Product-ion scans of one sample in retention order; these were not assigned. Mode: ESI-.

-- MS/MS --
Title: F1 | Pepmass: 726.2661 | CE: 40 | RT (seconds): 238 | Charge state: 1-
#m/z	相対強度
68.995	9751
74.982	3308
112.985	7603
158.894	3538
168.989	7158
284.259	7139
301.771	7974
301.812	10000

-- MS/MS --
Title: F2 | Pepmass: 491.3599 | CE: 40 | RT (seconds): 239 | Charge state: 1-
#m/z	相対強度
237.847	4253
301.769	8711
301.811	10000
357.907	4099
446.277	3723
463.244	3914

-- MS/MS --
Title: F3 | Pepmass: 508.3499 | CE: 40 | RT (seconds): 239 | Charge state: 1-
#m/z	相対強度
61.987	10000
68.957	1422
71.887	1552
74.098	1433
301.797	2385
427.925	2123

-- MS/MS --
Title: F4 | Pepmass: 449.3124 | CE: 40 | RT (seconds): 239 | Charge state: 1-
#m/z	相対強度
69.249	2281
73.743	2167
74.064	2524
107.445	2937
107.703	2783
174.520	2108
200.498	2656
243.524	2532
284.515	2747
301.789	10000
382.027	2551

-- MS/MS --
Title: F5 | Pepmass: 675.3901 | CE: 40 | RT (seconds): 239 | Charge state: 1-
#m/z	相対強度
61.987	10000
88.582	496
98.654	455
101.151	486
103.984	538
158.430	451

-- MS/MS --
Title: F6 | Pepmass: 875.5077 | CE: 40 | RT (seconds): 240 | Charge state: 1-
#m/z	相対強度
78.958	3181
108.109	1993
255.234	10000
278.300	1827
327.233	4333
793.501	8403

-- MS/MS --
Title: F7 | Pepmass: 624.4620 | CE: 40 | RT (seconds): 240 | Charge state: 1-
#m/z	相対強度
59.013	1604
59.919	757
78.958	7456
78.962	1041
80.889	833
168.043	1581
233.280	793
301.784	4431
301.821	1532
550.424	10000

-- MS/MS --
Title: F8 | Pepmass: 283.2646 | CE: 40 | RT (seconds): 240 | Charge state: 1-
#m/z	相対強度
85.024	54
283.264	10000

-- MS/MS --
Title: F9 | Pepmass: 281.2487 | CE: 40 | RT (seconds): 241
#m/z	相対強度
70.310	110
281.248	10000

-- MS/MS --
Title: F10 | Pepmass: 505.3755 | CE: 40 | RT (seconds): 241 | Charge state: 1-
#m/z	相対強度
59.013	10000
111.102	215
128.858	202
301.774	632
301.814	336
331.270	258
348.258	236
445.354	756

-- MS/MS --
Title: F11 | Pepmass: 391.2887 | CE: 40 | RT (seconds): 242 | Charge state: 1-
#m/z	相対強度
59.013	10000
301.805	589

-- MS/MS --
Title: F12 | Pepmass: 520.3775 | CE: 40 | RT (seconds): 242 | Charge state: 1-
#m/z	相対強度
78.958	8999
84.044	596
101.013	660
122.000	627
140.011	2061
196.037	1979
245.932	541
285.110	626
301.787	908
323.330	1302
391.758	590
414.461	601
520.377	10000

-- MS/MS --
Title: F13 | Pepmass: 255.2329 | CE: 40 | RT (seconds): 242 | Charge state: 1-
#m/z	相対強度
63.807	102
255.233	10000

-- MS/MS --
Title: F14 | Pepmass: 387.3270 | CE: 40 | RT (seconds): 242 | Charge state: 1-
#m/z	相対強度
59.013	595
59.061	235
105.119	217
301.786	471
319.975	273
387.327	10000

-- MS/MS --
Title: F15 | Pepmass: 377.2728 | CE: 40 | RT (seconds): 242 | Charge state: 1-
#m/z	相対強度
301.803	10000
324.104	2323
335.376	2275
375.306	2505

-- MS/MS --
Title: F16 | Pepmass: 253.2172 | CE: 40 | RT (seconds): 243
#m/z	相対強度
90.043	134
253.217	10000

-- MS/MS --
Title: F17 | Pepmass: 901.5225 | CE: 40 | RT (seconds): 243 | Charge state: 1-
#m/z	相対強度
71.962	1215
78.958	2311
256.271	1251
281.248	10000
301.776	3169
327.233	4253
339.992	1226
488.315	1211
819.521	8862

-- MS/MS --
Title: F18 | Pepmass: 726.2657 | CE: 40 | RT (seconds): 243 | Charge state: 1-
#m/z	相対強度
57.065	1371
188.229	1761
284.258	10000
301.796	2837
319.993	1674
458.547	1841

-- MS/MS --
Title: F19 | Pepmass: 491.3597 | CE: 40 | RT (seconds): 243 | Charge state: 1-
#m/z	相対強度
73.945	4438
78.889	4126
91.069	4172
170.150	4690
292.148	4539
301.803	10000
367.084	4656
381.064	4526
386.711	4290

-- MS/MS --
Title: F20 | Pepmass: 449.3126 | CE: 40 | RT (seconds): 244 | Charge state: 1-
#m/z	相対強度
81.947	2056
98.050	2000
129.975	1908
170.033	2213
200.217	2454
301.804	10000

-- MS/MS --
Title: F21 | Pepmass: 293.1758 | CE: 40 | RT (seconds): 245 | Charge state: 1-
#m/z	相対強度
71.013	621
79.956	557
96.959	1531
103.126	296
136.088	2413
177.092	527
192.115	2371
193.159	5137
205.122	629
207.138	327
220.146	5059
221.117	295
221.154	10000
236.105	7397
249.186	1989
293.177	5225

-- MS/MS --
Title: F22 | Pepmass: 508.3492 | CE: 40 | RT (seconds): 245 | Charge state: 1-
#m/z	相対強度
59.013	5674
61.987	10000
74.957	2869
88.932	2612
301.771	3435
301.805	3826

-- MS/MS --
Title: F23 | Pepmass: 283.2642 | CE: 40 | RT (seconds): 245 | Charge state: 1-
#m/z	相対強度
162.894	55
283.264	10000

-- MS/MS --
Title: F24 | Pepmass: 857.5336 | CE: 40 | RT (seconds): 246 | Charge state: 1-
#m/z	相対強度
78.958	2905
119.983	1252
122.937	1296
223.746	1365
241.011	1221
279.232	1498
319.264	10000
327.233	3984
857.524	3486

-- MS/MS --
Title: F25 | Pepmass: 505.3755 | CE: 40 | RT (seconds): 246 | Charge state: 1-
#m/z	相対強度
59.013	10000
301.789	518
331.267	201
445.354	956

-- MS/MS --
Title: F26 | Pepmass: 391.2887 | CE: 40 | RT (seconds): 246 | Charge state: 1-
#m/z	相対強度
59.013	10000
301.780	624

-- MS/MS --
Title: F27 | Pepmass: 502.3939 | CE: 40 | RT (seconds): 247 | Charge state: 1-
#m/z	相対強度
70.900	284
79.956	2332
80.964	561
106.980	753
244.949	396
301.795	515
502.394	10000

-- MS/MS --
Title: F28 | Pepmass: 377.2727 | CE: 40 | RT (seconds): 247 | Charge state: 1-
#m/z	相対強度
58.146	2352
112.227	2261
183.923	2349
195.903	2422
201.380	2194
301.779	10000

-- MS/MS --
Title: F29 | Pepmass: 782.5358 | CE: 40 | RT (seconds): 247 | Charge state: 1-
#m/z	相対強度
61.987	2876
75.003	1523
78.958	3777
299.260	4250
301.803	2529
303.233	10000
306.061	1765
683.509	2279
782.528	4734

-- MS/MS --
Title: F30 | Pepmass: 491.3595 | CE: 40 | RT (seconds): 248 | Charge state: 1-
#m/z	相対強度
268.963	6172
301.768	6909
301.803	10000
314.271	5688

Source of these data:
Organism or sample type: Homo sapiens
MS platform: Thermo Q Exactive HF hybrid Orbitrap
Preparation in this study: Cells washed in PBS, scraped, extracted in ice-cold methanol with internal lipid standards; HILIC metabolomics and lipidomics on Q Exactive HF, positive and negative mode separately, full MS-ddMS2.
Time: 4 days
Treatment: mock infection (DMEM only)
Material: A549 cells
Strain: A549
Data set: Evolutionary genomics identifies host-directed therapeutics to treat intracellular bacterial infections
